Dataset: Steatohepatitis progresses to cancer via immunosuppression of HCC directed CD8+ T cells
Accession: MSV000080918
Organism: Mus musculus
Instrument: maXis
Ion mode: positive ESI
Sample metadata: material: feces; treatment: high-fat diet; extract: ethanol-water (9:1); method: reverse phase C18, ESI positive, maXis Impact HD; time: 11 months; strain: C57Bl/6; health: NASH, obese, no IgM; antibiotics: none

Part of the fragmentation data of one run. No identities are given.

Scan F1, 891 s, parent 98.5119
Trace, <5%: 82.997	87.929	90.007	97.010
Minor, 5-20%: 77.998	86.006	90.947
Dominant, >50%: 87.003	96.009

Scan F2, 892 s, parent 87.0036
Major, 20-50%: 74.975	84.076
Dominant, >50%: 84.015

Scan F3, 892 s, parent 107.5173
Minor, 5-20%: 78.999	81.087	87.007	94.022	95.030	96.009
Major, 20-50%: 84.015	86.007	95.010
Dominant, >50%: 93.019

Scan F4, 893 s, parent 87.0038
Major, 20-50%: 75.010	77.076
Dominant, >50%: 84.015	87.003

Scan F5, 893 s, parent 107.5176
Minor, 5-20%: 77.005	84.014	90.904	98.019	101.962	101.994
Major, 20-50%: 86.005	104.021
Dominant, >50%: 93.021	95.012

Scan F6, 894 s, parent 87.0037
Minor, 5-20%: 77.001
Dominant, >50%: 84.015	87.003

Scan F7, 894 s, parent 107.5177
Minor, 5-20%: 76.998	84.015	87.002	99.016	101.021	102.025
Major, 20-50%: 96.008
Dominant, >50%: 86.005	93.020	95.011

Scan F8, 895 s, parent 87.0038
Major, 20-50%: 74.894	75.007	77.000	82.980	84.017
Dominant, >50%: 87.005

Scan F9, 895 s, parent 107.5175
Minor, 5-20%: 88.949	89.940	96.006	99.950	102.023	104.036
Major, 20-50%: 86.006	99.013
Dominant, >50%: 93.020	95.012

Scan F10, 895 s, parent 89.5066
Minor, 5-20%: 77.998	86.004
Dominant, >50%: 87.004

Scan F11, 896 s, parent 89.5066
Minor, 5-20%: 77.999	86.005
Dominant, >50%: 87.004

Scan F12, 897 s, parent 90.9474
Trace, <5%: 74.996	76.930	88.001	89.021
Minor, 5-20%: 77.998	90.947
Dominant, >50%: 87.004

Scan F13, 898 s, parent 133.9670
Minor, 5-20%: 90.902	107.022	119.042	122.017	126.924
Major, 20-50%: 98.007
Dominant, >50%: 86.096	90.947	113.965	131.975

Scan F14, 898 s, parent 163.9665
Minor, 5-20%: 102.975	117.028	118.941	119.965	120.082	131.975	151.988	160.966
Major, 20-50%: 125.988
Dominant, >50%: 84.960

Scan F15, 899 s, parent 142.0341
Minor, 5-20%: 95.974	117.959	118.943	121.960
Major, 20-50%: 98.975	126.973
Dominant, >50%: 84.961	97.968	113.964	131.975

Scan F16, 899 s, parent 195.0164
Minor, 5-20%: 90.945	134.975	148.002
Major, 20-50%: 129.998	132.956	148.988	150.973
Dominant, >50%: 155.975	164.986	173.985

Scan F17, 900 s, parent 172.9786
Major, 20-50%: 90.902	131.954	148.020	148.976	149.944	149.960	150.014	150.968	167.973
Dominant, >50%: 90.947

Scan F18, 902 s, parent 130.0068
Minor, 5-20%: 82.064	89.939	90.948	93.020	104.010	122.004	128.075
Major, 20-50%: 114.973
Dominant, >50%: 86.095	113.965

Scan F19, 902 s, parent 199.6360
Major, 20-50%: 90.951	114.971	118.942	128.950	135.945	136.954
Dominant, >50%: 158.962	176.974	177.955	195.968
